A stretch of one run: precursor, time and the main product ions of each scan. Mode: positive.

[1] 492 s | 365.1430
{"ions": [[95.086,5],[159.120,6],[365.143,100]]}

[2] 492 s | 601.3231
{"ions": [[179.072,10],[259.040,12],[315.103,36],[316.106,5],[443.190,4],[471.184,11],[499.254,11],[500.256,3],[501.270,6],[527.249,15],[528.252,4],[545.261,16],[546.263,5],[601.324,100]]}

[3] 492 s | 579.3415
{"ions": [[152.998,9],[162.983,9],[180.993,41],[199.004,9],[216.993,8],[219.009,11],[235.004,39],[237.057,9],[244.989,20],[263.000,100],[264.005,7],[319.064,18],[375.128,7],[393.138,7]]}

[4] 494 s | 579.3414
{"ions": [[152.997,7],[162.982,7],[180.993,45],[199.004,11],[216.993,7],[219.009,8],[235.005,36],[237.056,9],[244.989,18],[263.000,100],[264.004,8],[319.063,14],[393.140,5],[449.200,7]]}

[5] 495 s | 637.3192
{"ions": [[147.119,5],[239.054,4],[325.206,9],[337.032,20],[337.113,8],[393.094,31],[394.099,5],[469.129,7],[525.190,27],[526.195,8],[581.254,100],[582.257,35],[583.261,6],[637.317,43]]}

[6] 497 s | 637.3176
{"ions": [[147.121,8],[239.051,5],[325.206,7],[337.030,33],[337.111,5],[393.094,46],[394.098,6],[469.127,6],[525.192,35],[526.195,9],[581.254,100],[582.256,29],[583.263,5],[637.320,43]]}

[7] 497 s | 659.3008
{"ions": [[337.107,4],[601.340,4],[656.435,4],[657.467,45],[659.299,100]]}

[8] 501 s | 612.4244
{"ions": [[117.094,2],[175.152,3],[269.138,4],[283.265,4],[317.175,4],[609.336,6],[609.422,7],[610.404,3],[612.425,100]]}

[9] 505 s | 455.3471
{"ions": [[149.063,6],[149.132,5],[233.160,4],[407.338,4],[419.343,5],[435.311,4],[436.336,6],[437.347,17],[438.356,5],[452.332,4],[453.348,19],[455.344,100]]}

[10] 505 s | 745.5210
{"ions": [[365.144,3],[430.292,2],[743.440,2],[743.527,3],[745.521,100]]}

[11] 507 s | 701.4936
{"ions": [[175.137,2],[365.138,4],[698.495,3],[699.435,3],[699.476,2],[699.519,2],[701.494,100]]}

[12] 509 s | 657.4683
{"ions": [[339.114,2],[365.147,2],[655.407,3],[655.454,6],[657.465,100]]}

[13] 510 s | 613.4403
{"ions": [[123.118,2],[317.178,7],[610.396,2],[611.417,34],[611.917,14],[613.438,100]]}

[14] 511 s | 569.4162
{"ions": [[123.117,2],[149.063,2],[177.109,2],[311.298,2],[368.362,4],[566.378,2],[566.417,2],[567.365,3],[567.404,2],[569.412,100]]}

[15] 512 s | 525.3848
{"ions": [[522.597,3],[523.373,13],[523.615,4],[525.385,100]]}

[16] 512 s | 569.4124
{"ions": [[368.358,14],[566.415,4],[567.389,10],[569.411,100]]}

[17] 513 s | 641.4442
{"ions": [[305.163,4],[325.204,19],[326.207,3],[337.113,20],[338.117,5],[638.451,3],[639.440,6],[641.445,100]]}

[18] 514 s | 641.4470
{"ions": [[133.090,2],[157.109,2],[227.134,3],[305.162,3],[325.205,18],[326.201,3],[337.111,15],[338.114,2],[389.259,2],[638.421,3],[639.420,4],[641.445,100]]}

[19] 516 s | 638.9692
{"ions": [[117.094,13],[325.203,100],[326.211,13],[337.111,74],[338.115,17],[447.295,10],[635.445,15],[637.412,21]]}

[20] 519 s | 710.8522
{"ions": [[108.087,9],[137.106,13],[175.135,7],[233.179,6],[337.111,6],[365.142,100],[366.144,42],[367.147,7],[389.268,7],[707.408,8],[707.449,8],[707.512,27],[708.427,6],[708.505,13]]}

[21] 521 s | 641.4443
{"ions": [[305.162,13],[325.204,27],[337.107,29],[338.116,6],[638.430,6],[639.441,7],[641.447,100]]}

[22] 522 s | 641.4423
{"ions": [[115.078,6],[305.156,5],[325.204,53],[326.208,5],[337.111,30],[338.105,5],[638.452,7],[639.881,6],[641.444,100]]}

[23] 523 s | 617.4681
{"ions": [[317.179,8],[331.957,6],[351.968,6],[393.977,18],[413.983,8],[415.977,11],[455.990,18],[457.988,6],[476.006,19],[477.996,36],[540.013,93],[558.027,31],[615.412,9],[617.469,100]]}

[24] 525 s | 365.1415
{"ions": [[95.087,5],[133.103,8],[135.121,4],[145.103,11],[159.119,6],[199.148,5],[243.106,5],[365.140,100]]}

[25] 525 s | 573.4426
{"ions": [[261.112,8],[337.112,17],[338.118,4],[365.140,7],[571.394,3],[571.428,5],[573.442,100]]}

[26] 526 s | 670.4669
{"ions": [[72.083,2],[186.125,2],[325.207,5],[365.138,6],[366.147,3],[389.261,3],[667.430,5],[667.504,5],[668.425,4],[668.519,4],[670.465,100]]}

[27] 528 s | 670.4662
{"ions": [[117.095,1],[186.128,1],[325.201,2],[365.141,4],[401.237,1],[407.208,1],[505.327,2],[667.414,4],[667.513,3],[668.422,2],[668.532,2],[670.466,100]]}

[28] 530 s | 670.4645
{"ions": [[117.094,2],[157.105,1],[325.206,1],[365.143,3],[389.245,1],[391.199,1],[407.210,3],[447.300,2],[505.341,2],[617.311,2],[667.421,4],[668.411,2],[668.513,1],[670.464,100]]}

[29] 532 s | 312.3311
{"ions": [[88.078,10],[105.036,22],[118.967,2],[149.062,41],[312.330,100]]}

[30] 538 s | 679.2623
{"ions": [[108.088,3],[117.092,5],[175.134,2],[337.109,42],[338.111,7],[365.141,100],[366.144,27],[367.144,3],[677.427,2]]}

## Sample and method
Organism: Homo sapiens
Acquired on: maXis
Preparation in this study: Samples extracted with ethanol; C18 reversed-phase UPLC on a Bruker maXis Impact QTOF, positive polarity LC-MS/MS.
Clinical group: healthy late preterm infant
Method: C18 RP-UPLC maXis Impact positive mode
Material: skin swab
Keywords: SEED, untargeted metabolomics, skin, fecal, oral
